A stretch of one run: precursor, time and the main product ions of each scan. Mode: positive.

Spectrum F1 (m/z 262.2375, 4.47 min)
262.2407[100]
214.2177[23]
116.1095[6]
215.2075[5]
88.0777[5]
113.1030[5]
221.9785[5]
245.1112[4]
244.2309[3]

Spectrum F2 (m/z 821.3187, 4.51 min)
821.3269[100]
430.1441[11]
817.3894[10]
359.0947[9]
539.9883[9]
244.0764[8]
436.9724[8]
237.0738[8]
690.9924[8]
172.1011[8]
338.2592[8]
707.0411[8]
361.1526[7]
301.0929[7]

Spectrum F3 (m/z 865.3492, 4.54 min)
865.3480[100]
133.0856[13]
359.0724[11]
461.3170[11]
324.2498[9]
616.2262[9]
476.0056[9]
650.0496[9]
563.3788[8]
159.1138[8]
425.0126[8]
677.2878[7]
89.0603[7]
215.0312[7]

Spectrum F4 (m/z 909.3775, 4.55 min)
909.3704[100]
771.6227[14]
575.3300[11]
429.1130[11]
157.1044[10]
265.1867[10]
455.2789[10]
224.0910[10]
491.1852[10]
905.4222[9]
220.0766[9]
516.6050[9]
605.2487[9]
670.2593[9]

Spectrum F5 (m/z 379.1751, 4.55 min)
379.1699[100]
319.1497[32]
95.0890[14]
239.1599[12]
361.2860[12]
195.1270[12]
213.1256[10]
127.1325[10]
258.0709[10]
362.2912[10]
132.0867[9]
222.9364[9]
123.1129[8]
285.1442[8]

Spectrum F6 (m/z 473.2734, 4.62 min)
473.2752[100]
157.1016[12]
341.8700[8]
291.1817[8]
303.1224[7]
339.2225[7]
423.6789[7]
407.1430[7]
108.0775[6]
439.2432[6]
272.0300[6]
271.1118[6]
370.8349[6]
454.2818[6]

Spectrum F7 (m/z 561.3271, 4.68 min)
561.3285[100]
183.1361[8]
157.1014[8]
553.2518[7]
134.0922[6]
295.6955[5]
427.1621[5]
433.0712[5]
547.8347[5]
559.3832[5]
115.0724[5]
201.1307[5]
80.0562[5]
277.0177[4]

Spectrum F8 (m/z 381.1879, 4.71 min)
381.1910[100]
321.1682[16]
361.2817[10]
379.2931[9]
322.1622[7]
365.2293[6]
323.1433[5]
339.1122[5]
319.1534[5]
121.0974[5]
261.1554[5]
343.0912[4]
271.0629[4]
203.1284[4]

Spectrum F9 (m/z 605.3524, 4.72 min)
605.3500[100]
102.0723[10]
319.1629[9]
527.2808[9]
203.1545[9]
602.3956[9]
136.0989[8]
155.1031[8]
407.1545[8]
446.7077[8]
248.7907[7]
260.9907[7]
596.3529[7]
140.9962[7]

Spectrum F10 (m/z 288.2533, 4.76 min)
288.2557[100]
242.2513[15]
195.1083[9]
274.2047[9]
97.0650[7]
235.1723[7]
175.1411[6]
230.1988[6]
211.1703[5]
132.9254[5]
281.9023[5]

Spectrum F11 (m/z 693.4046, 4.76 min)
693.4039[100]
690.4559[13]
607.3276[11]
467.5204[10]
267.1332[10]
690.0500[10]
638.6522[9]
287.1773[9]
223.1293[8]
117.9970[8]
187.1429[7]
558.2258[7]
621.7747[7]
675.2845[7]

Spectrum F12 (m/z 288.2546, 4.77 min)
288.2567[100]
242.2535[27]
261.1575[9]
227.1087[9]
228.2372[8]
270.2390[8]
248.1367[7]
204.1153[6]
271.1581[6]
251.1234[6]
134.0111[5]
153.1180[5]
137.0392[5]
235.2065[4]

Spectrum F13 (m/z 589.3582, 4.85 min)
589.3532[100]
460.1459[12]
133.0907[10]
205.0954[10]
578.8683[10]
80.0536[10]
453.2909[10]
89.0611[9]
547.2625[9]
245.1349[8]
291.1532[8]
350.2058[8]
511.9217[8]
136.9276[8]

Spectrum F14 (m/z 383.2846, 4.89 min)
171.1380[100]
172.1418[13]
365.2531[11]
366.2525[2]
173.1435[2]
133.0858[1]

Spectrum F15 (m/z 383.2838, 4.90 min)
171.1377[100]
365.2548[12]
172.1414[11]
366.2569[3]
173.1447[2]
133.0855[2]
89.0580[1]

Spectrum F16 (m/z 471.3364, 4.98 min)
171.1375[100]
453.3042[18]
172.1413[11]
454.3107[6]
471.3331[4]
133.0884[3]
89.0597[3]

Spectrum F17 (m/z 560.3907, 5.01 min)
171.1378[100]
558.3848[38]
541.3578[19]
172.1412[11]
89.0592[6]
133.0856[5]
542.3615[5]
177.1119[3]
560.3890[2]
419.2235[2]
303.2161[1]
215.1627[1]
543.3649[1]

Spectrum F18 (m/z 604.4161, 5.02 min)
171.1379[100]
602.4115[57]
585.3844[17]
172.1413[11]
133.0858[6]
586.3868[5]
89.0593[5]
604.4169[4]
177.1108[3]
463.2535[2]
303.2166[1]
587.3886[1]
173.1434[1]

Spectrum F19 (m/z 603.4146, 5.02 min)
171.1379[100]
603.4148[23]
585.3842[22]
172.1418[11]
586.3866[7]
133.0860[6]
89.0592[5]
177.1119[3]
303.2163[2]
587.3893[2]
215.1650[1]
463.2534[1]
221.1373[1]
127.1113[1]

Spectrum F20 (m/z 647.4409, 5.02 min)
171.1378[100]
647.4406[23]
629.4103[14]
172.1413[10]
133.0859[7]
89.0595[6]
630.4155[4]
177.1126[3]
507.2790[2]
215.1643[1]
631.4155[1]
173.1441[1]
127.1114[1]

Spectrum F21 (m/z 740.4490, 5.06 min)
740.4497[100]
171.1369[3]
595.3298[3]
737.4979[2]

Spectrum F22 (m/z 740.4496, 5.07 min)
740.4486[100]
595.3338[4]
171.1379[3]
736.4964[2]
737.5061[2]
173.1432[2]

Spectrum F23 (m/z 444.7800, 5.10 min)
171.1367[100]
172.1402[21]
273.1670[7]
89.0573[6]
207.1250[5]
144.0800[5]
109.1018[5]
127.1137[5]
193.0514[4]
177.1172[4]
363.3195[4]
436.2585[4]
188.1015[4]
405.1548[4]

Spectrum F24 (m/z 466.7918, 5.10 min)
171.1375[100]
172.1404[21]
89.0575[17]
466.7927[9]
409.1595[9]
288.1680[9]
166.0905[7]
225.0102[7]
373.1327[7]
391.1455[6]
407.2014[6]
229.1414[6]
273.1703[6]
289.1738[5]

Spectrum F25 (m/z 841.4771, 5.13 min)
841.4717[100]
171.1379[20]
498.2991[12]
456.0915[10]
160.0031[9]
315.1952[9]
89.0565[9]
285.1530[9]
838.5177[9]
381.2174[8]
775.4094[8]
193.0987[8]
215.1226[8]
686.0350[8]

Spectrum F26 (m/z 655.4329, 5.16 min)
371.2585[100]
389.2703[42]
325.2512[41]
372.2615[26]
655.4306[23]
353.2481[21]
326.2578[15]
147.1161[14]
390.2771[12]
98.9832[11]
199.1460[9]
354.2490[8]
335.2403[7]
653.3954[6]

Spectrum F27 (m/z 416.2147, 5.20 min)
119.0849[100]
135.0799[22]
120.0880[13]
133.0662[4]
281.1376[4]
129.0531[3]
147.0648[3]
117.0685[2]
136.0801[2]
151.0842[2]
239.1643[2]
91.0539[2]
282.1458[2]
107.0823[1]

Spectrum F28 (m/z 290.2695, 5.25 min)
290.2708[100]
242.2477[32]
106.0829[8]
288.2502[6]
243.2444[5]
86.1046[4]
166.0973[4]
122.0789[3]
211.9770[3]
226.2188[3]
288.2903[3]
118.0840[3]
262.0917[3]
241.1923[3]

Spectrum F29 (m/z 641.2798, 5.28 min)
641.2795[100]
639.3152[25]
581.2546[24]
582.2546[20]
199.1484[18]
521.2314[15]
335.1548[11]
460.2417[9]
133.0851[9]
519.2505[8]
260.1875[8]
505.5271[8]
362.2222[7]
341.2742[7]

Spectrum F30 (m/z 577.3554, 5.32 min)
577.3541[100]
575.3693[8]
261.1872[6]
574.4276[6]
133.0833[5]
519.2546[5]
181.0250[5]
229.1864[4]
172.1340[4]
174.0705[4]
339.2491[4]
257.1973[4]
174.1344[4]
227.1993[4]

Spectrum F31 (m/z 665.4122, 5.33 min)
665.4066[100]
357.1481[33]
335.1662[26]
662.4133[10]
663.4233[9]
663.3858[8]
661.4155[7]
622.0276[7]
519.2341[6]
353.1712[6]
353.1867[6]
625.3592[5]
166.0888[5]
271.1208[5]

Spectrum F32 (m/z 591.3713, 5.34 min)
591.3709[100]
589.3605[37]
298.1748[10]
589.4602[9]
481.2664[9]
513.2858[8]
589.3127[8]
366.1506[8]
171.0870[8]
547.3489[8]
375.2145[8]
545.3745[8]
517.0143[7]
353.2166[7]

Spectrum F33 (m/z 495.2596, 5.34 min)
442.1985[100]
423.1731[81]
317.1763[78]
437.2147[77]
415.2351[73]
87.0451[62]
175.1531[60]
356.2198[59]
435.2399[58]
375.2119[57]
436.2358[52]
471.1797[47]
447.1913[46]
155.0849[43]

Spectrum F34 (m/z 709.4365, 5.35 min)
709.4402[100]
357.1447[23]
706.4261[22]
371.1636[17]
707.3210[17]
705.4623[14]
465.1934[13]
638.7240[13]
704.3979[12]
471.1959[12]
164.1063[11]
450.3107[11]
488.8010[11]
131.0748[11]

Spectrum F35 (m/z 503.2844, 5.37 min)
503.2834[100]
501.3039[91]
437.8067[13]
227.1989[12]
253.2221[12]
375.0000[12]
399.2295[11]
429.2470[11]
241.2149[10]
431.1782[10]
381.0904[10]
365.0560[10]
153.0125[9]
220.1377[9]

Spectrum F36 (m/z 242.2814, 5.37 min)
242.2828[100]
159.8125[8]
209.1181[7]
232.0263[6]
202.2119[5]
160.0833[5]
163.1478[5]
181.1549[5]

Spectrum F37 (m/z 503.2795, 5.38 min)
503.2856[100]
357.1464[14]
367.2120[12]
399.2542[11]
363.2484[10]
419.6810[10]
458.2664[10]
463.1888[10]
501.3135[9]
325.2063[9]
81.0666[8]
451.2049[8]
460.1562[8]
84.0787[7]

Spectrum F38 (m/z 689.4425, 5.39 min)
689.4446[100]
357.1481[85]
687.4244[51]
323.2615[14]
561.3635[13]
358.1460[12]
184.1343[11]
327.2067[11]
165.1102[9]
89.0651[9]
202.0995[9]
572.6786[8]
93.0710[8]
257.0647[8]

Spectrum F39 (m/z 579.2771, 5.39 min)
579.2814[100]
399.2183[18]
133.0886[13]
577.3599[13]
157.1018[11]
339.2040[10]
520.2647[9]
155.0879[9]
576.3349[8]
348.1828[8]
575.3354[8]
323.2539[8]
499.2946[8]
146.0939[8]

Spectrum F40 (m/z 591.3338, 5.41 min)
591.3375[100]
171.1417[10]
588.3914[7]
589.3467[7]
447.2252[6]
196.0892[6]
89.0569[5]
87.0290[4]
411.2227[4]
511.8899[4]
587.8314[4]
359.1607[4]
370.1949[4]
213.1812[3]

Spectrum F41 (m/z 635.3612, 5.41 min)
635.3625[100]
632.4146[8]
221.0925[6]
323.2563[6]
259.1693[6]
589.3559[5]
115.0718[5]
161.0821[5]
513.2798[5]
632.5869[5]
177.1138[5]
241.0730[5]
519.2538[5]
580.2819[4]

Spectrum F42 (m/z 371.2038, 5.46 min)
371.2038[100]
328.2128[4]
161.9536[3]
239.1205[2]
314.9682[2]
119.0662[2]
346.2080[2]
233.1857[2]
279.2304[2]
323.1533[2]
337.2491[2]
128.0624[1]
161.1322[1]
325.1954[1]

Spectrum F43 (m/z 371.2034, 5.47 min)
371.2039[100]
346.2138[3]
369.2279[2]
348.3008[2]
215.8890[2]
268.2701[2]
338.8810[1]
185.0260[1]
278.2289[1]
157.0803[1]
235.1602[1]
342.7526[1]
337.2567[1]
341.1477[1]

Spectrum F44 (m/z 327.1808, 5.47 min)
327.1790[100]
91.0541[15]
174.9957[8]
325.1651[7]
160.1254[6]
159.0101[5]
77.0059[5]
165.1697[5]
186.0674[4]
177.0176[4]
255.0993[4]
111.0783[4]
213.0508[4]
133.0854[3]

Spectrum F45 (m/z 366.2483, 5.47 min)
171.1363[100]
345.2076[31]
91.0532[23]
327.2033[21]
346.2171[18]
199.0428[13]
264.0857[13]
305.0429[11]
89.0577[11]
211.1742[10]
116.0532[8]
173.1415[8]
199.1630[8]
127.1098[7]

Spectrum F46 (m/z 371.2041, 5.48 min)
371.2061[100]
149.1255[4]
346.2198[4]
207.2077[3]
348.2714[3]
95.0823[3]
173.0087[3]
311.3052[3]
365.8700[3]
85.0659[3]
253.1388[3]
347.2265[3]
156.0914[3]
307.9475[2]

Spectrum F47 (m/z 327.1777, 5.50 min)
327.1755[100]
77.0048[12]
91.0542[11]
123.1201[10]
184.0982[9]
189.1526[8]
98.9841[8]
179.0752[7]
107.0844[6]
117.0708[6]
105.0720[6]
217.0491[6]
142.0784[6]
169.0811[5]

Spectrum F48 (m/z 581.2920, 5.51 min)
581.2877[100]
521.2724[44]
201.1639[32]
523.2469[32]
523.2831[21]
403.2086[20]
463.2336[20]
171.1409[16]
145.1056[16]
464.2346[15]
522.2852[14]
524.2557[13]
341.2115[12]
461.2625[12]

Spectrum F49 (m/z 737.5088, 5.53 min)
737.5049[100]
735.3432[11]
657.3380[11]
679.2916[11]
700.4446[10]
435.2515[10]
500.7838[10]
385.2831[9]
170.1021[9]
635.3716[8]
735.4208[8]
290.0322[8]
297.1884[8]
403.2027[8]

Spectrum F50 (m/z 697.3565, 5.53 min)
371.1644[100]
357.1466[24]
695.4112[12]
373.1649[12]
372.1717[11]
695.4433[11]
206.7832[9]
269.2093[9]
349.1842[8]
358.1516[8]
416.2010[7]
89.0615[7]
694.4604[7]
325.9076[6]

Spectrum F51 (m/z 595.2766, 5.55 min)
595.2742[100]
592.3827[17]
269.2104[14]
583.8275[14]
253.1457[12]
535.2438[12]
505.2319[12]
571.3197[11]
592.3251[11]
305.7401[11]
386.6905[11]
574.3180[11]
396.6954[10]
120.0828[10]

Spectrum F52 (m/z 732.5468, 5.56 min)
732.5549[100]
117.0885[42]
233.1746[31]
405.2450[22]
716.5349[20]
711.3442[20]
517.2958[19]
133.0902[16]
729.9602[16]
127.1112[15]
187.1503[15]
385.1821[15]
171.1268[15]
304.1316[14]

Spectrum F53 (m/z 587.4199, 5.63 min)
199.1692[100]
569.3898[22]
587.4197[19]
200.1726[13]
570.3932[8]
133.0853[5]
89.0593[4]
177.1117[3]
571.3965[2]
331.2473[1]

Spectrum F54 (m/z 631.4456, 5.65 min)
199.1693[100]
631.4453[17]
200.1723[13]
613.4168[11]
614.4191[5]
89.0598[5]
133.0857[4]
177.1114[3]
463.2561[1]
615.4239[1]
155.1412[1]

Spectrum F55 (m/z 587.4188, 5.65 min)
199.1692[100]
569.3890[16]
587.4186[15]
200.1733[12]
133.0857[6]
570.3959[5]
89.0590[5]
177.1123[2]
571.3968[1]
201.1756[1]
331.2462[1]

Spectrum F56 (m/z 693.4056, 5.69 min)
693.4030[100]
371.1637[12]
691.4649[10]
635.4016[5]
199.1728[4]
690.4449[4]
367.1896[3]
349.1816[3]
227.1985[3]
458.9462[3]
171.1371[2]
673.4310[2]
443.5331[2]
195.1070[2]

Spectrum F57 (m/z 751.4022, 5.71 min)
751.3999[100]
650.4556[18]
651.4589[13]
385.1785[13]
749.4964[12]
671.4934[11]
199.1718[11]
89.0573[10]
631.4415[10]
200.1714[9]
451.2729[8]
227.2116[8]
372.2333[8]
585.3010[7]

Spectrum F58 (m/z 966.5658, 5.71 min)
869.5797[100]
870.5798[30]
871.5842[20]
865.6276[10]
866.6188[8]
949.5421[7]
869.4958[5]
117.9960[5]
311.2634[5]
442.2968[5]
455.1732[5]
614.2863[5]
871.6455[5]
371.1948[5]

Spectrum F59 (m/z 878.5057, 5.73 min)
781.5276[100]
782.5322[51]
89.0613[14]
783.5379[12]
516.7761[6]
133.0850[6]
707.9395[6]
372.1726[5]
279.1829[5]
212.1481[5]
875.2494[4]
223.1470[4]
755.4826[4]
803.5814[4]

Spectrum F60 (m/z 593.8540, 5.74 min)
591.3739[100]
556.3512[27]
89.0607[25]
592.3515[18]
177.1112[16]
133.0843[15]
227.2085[15]
553.8763[15]
557.3433[12]
542.3304[10]
545.8669[10]
221.1308[9]
124.0817[8]
333.1841[8]

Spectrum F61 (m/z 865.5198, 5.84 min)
865.5113[100]
861.5604[13]
215.1286[13]
177.1113[10]
781.5272[10]
171.1356[9]
862.5898[9]
782.5437[8]
389.4318[7]
424.2136[7]
789.4123[7]
862.5088[6]
541.2859[6]
216.1238[6]

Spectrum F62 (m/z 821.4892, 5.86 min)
821.4936[100]
817.5253[13]
818.5301[13]
737.4974[11]
171.1369[10]
215.1272[10]
819.5789[10]
172.1396[9]
133.0835[9]
738.5189[8]
235.1548[7]
306.1987[7]
819.5086[7]
402.7023[7]

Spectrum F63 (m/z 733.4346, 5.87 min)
733.4341[100]
171.1374[13]
133.0843[10]
281.2499[8]
89.0598[8]
673.3511[8]
177.1145[7]
172.1429[6]
221.1461[6]
371.1614[6]
227.1973[6]
650.4432[5]
374.2396[5]
313.2328[5]

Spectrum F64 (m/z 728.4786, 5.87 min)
728.4771[100]
171.1366[55]
215.1264[51]
649.4556[30]
385.1761[26]
386.1860[16]
177.1114[14]
197.1157[14]
726.3895[11]
303.1784[10]
725.4498[10]
347.2118[10]
371.1770[9]
185.0080[8]

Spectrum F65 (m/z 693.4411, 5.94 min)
693.4399[100]
691.4616[17]
689.4468[15]
690.4469[9]
690.3778[6]
642.4446[5]
444.3971[5]
214.1881[5]
204.1390[4]
213.1895[4]
309.1812[4]
301.2854[4]
637.3206[4]
146.0992[3]

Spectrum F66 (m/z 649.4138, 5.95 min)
649.4127[100]
647.4216[9]
646.4274[8]
597.8952[7]
600.3782[5]
647.7551[5]
598.4074[5]
646.3854[5]
213.1843[4]
600.8631[4]
85.1086[3]
214.1862[3]
243.1519[3]
629.4463[3]

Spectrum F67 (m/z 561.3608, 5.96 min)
561.3632[100]
512.3341[15]
558.3636[8]
509.8324[7]
512.8253[6]
558.3338[5]
177.1112[4]
513.3406[4]
214.1853[3]
146.1149[3]
542.8154[3]
304.2059[3]
559.3751[3]
188.1024[3]

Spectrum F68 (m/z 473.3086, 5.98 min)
473.3077[100]
471.2902[23]
171.1362[11]
471.3207[11]
206.1180[8]
424.2822[8]
133.1002[7]
370.1681[7]
160.1193[7]
217.1627[6]
320.1737[6]
447.2462[6]
398.2597[6]
199.1142[6]

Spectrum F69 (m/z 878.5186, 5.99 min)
781.5290[100]
782.5263[39]
784.5193[7]
783.5342[7]
721.1068[6]
133.0853[6]
375.1697[5]
169.2001[5]
782.4376[5]
819.4275[5]
113.1256[5]
763.4936[5]
797.5009[5]
779.6040[5]

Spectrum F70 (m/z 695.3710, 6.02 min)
637.3152[100]
692.4693[77]
455.2748[65]
693.3674[64]
693.4570[60]
635.3409[57]
692.4135[54]
199.1432[47]
227.1964[44]
232.1300[41]
577.3253[39]
644.9224[38]
305.6861[38]
87.0426[35]

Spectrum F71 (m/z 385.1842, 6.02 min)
385.1795[100]
376.0507[8]
124.0855[8]
272.7449[8]
360.2076[7]
205.1932[7]
236.1148[6]
273.2204[6]
133.0637[6]
227.1779[6]
193.9648[6]
95.0870[5]
137.0965[5]
220.1359[5]

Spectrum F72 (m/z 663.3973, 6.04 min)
663.3882[100]
661.4244[8]
89.0586[7]
607.3611[7]
487.2672[6]
623.3843[6]
177.1111[6]
133.0859[5]
232.1314[5]
289.1666[4]
619.9083[4]
154.0823[4]
85.1004[3]
298.1703[3]

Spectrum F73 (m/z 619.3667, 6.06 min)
619.3676[100]
540.0048[54]
247.9332[39]
475.9955[37]
245.9361[33]
558.0164[30]
331.9561[28]
393.9697[26]
243.9388[25]
287.9455[25]
477.9880[22]
289.9423[21]
455.9830[21]
413.9758[17]

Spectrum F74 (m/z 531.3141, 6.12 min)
531.3125[100]
177.1081[14]
133.0854[11]
482.3123[10]
529.3074[9]
529.5695[8]
144.0742[8]
471.3392[7]
89.0592[7]
199.1240[7]
483.3177[7]
529.3516[5]
301.8444[5]
165.0860[5]

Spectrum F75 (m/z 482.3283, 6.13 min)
199.1678[100]
482.3337[19]
200.1728[14]
480.2650[10]
89.0548[9]
187.1500[5]
185.0286[5]
227.1993[5]
383.0816[5]
415.1789[5]
231.1322[5]
480.3617[5]
237.0758[5]
367.1740[5]

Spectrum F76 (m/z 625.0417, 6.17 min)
622.0295[100]
623.0369[25]
625.0365[19]
133.0856[8]
540.0091[7]
623.3831[7]
89.0591[6]
177.1116[5]
85.1002[4]
121.0645[2]
166.0900[2]
291.2308[2]
477.9906[2]
558.0150[2]

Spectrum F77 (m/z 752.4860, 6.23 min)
752.4861[100]
749.4517[2]
551.3030[2]
227.2004[2]
749.9519[2]

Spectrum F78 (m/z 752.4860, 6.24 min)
752.4866[100]
551.3051[3]
227.2007[2]

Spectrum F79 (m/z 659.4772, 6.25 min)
227.2007[100]
659.4777[19]
228.2041[15]
641.4474[11]
133.0857[6]
89.0592[6]
642.4521[5]
177.1115[3]
463.2521[2]
229.2063[1]
643.4526[1]
221.1369[1]

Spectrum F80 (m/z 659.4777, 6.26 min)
227.2005[100]
659.4777[19]
228.2039[16]
641.4466[12]
133.0859[6]
89.0594[4]
642.4511[4]
177.1116[2]
463.2520[2]
229.2063[1]
597.4196[1]

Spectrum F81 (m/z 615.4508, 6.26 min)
227.2006[100]
228.2041[15]
615.4521[12]
597.4210[11]
89.0595[5]
133.0857[5]
598.4239[4]
177.1114[2]
419.2246[2]
229.2069[2]

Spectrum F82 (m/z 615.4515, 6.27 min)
227.2008[100]
615.4519[20]
597.4218[17]
228.2043[16]
598.4250[6]
133.0856[5]
89.0596[4]
177.1122[2]
229.2062[2]
419.2249[2]
599.4260[1]
359.2808[1]
221.1380[1]

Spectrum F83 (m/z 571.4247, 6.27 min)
227.2007[100]
228.2041[16]
553.3957[14]
571.4260[9]
554.3969[5]
89.0594[4]
133.0854[4]
229.2073[1]
177.1128[1]
375.1997[1]
555.4015[1]

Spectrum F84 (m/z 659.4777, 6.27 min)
227.2006[100]
659.4786[19]
228.2035[17]
641.4482[11]
133.0854[6]
89.0598[5]
642.4520[4]
177.1118[3]
597.4191[3]
463.2500[2]
229.2068[2]
271.2275[1]

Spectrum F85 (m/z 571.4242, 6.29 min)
227.2007[100]
228.2042[16]
553.3951[15]
571.4251[10]
554.3976[5]
133.0860[3]
89.0594[3]
177.1126[2]
229.2065[1]
555.4000[1]
375.2010[1]

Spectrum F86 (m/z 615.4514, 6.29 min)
227.2007[100]
228.2043[15]
615.4531[13]
597.4220[11]
89.0599[4]
133.0855[4]
598.4252[4]
177.1115[2]
553.3935[2]
229.2085[1]
419.2244[1]

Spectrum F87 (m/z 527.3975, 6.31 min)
227.2006[100]
509.3685[17]
228.2040[16]
527.3965[5]
510.3719[5]
133.0858[3]
89.0594[3]
177.1126[2]
229.2068[2]
511.3779[1]

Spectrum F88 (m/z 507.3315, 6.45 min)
507.3283[100]
227.2012[13]
89.0597[2]
166.0890[2]
360.2797[2]
177.1136[2]
504.8293[1]
171.0651[1]
131.0702[1]
133.0824[1]
102.0688[1]
209.1219[1]
501.3424[1]
270.1639[1]

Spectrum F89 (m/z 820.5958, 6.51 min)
820.5878[100]
721.4989[66]
303.2311[31]
133.0846[30]
763.3933[29]
817.5017[26]
89.0600[22]
366.2631[19]
723.5189[19]
722.5047[18]
583.3241[17]
257.2211[17]
348.2633[16]
99.1139[16]

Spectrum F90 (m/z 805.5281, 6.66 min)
805.5290[100]
801.5909[2]
326.2798[2]
802.5864[2]
121.1010[2]
689.4031[2]
133.0979[2]
801.4708[2]
803.5120[2]
227.2132[2]
309.2675[2]
789.4514[1]
129.0689[1]
81.0732[1]

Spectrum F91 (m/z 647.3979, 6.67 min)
647.3981[100]
644.4126[3]
644.4489[2]
645.4144[2]
227.1996[2]
601.3917[2]
645.8656[2]
89.0619[1]
228.2050[1]
325.2700[1]
448.2226[1]
285.2600[1]
405.2996[1]
243.1520[1]

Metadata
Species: Homo sapiens
Mass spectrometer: maXis
Study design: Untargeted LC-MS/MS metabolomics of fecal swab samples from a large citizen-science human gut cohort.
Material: feces
Clinical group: unhealthy (not otherwise specified)
Extract: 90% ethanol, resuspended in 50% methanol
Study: AmericanGut3K dataset
Accession: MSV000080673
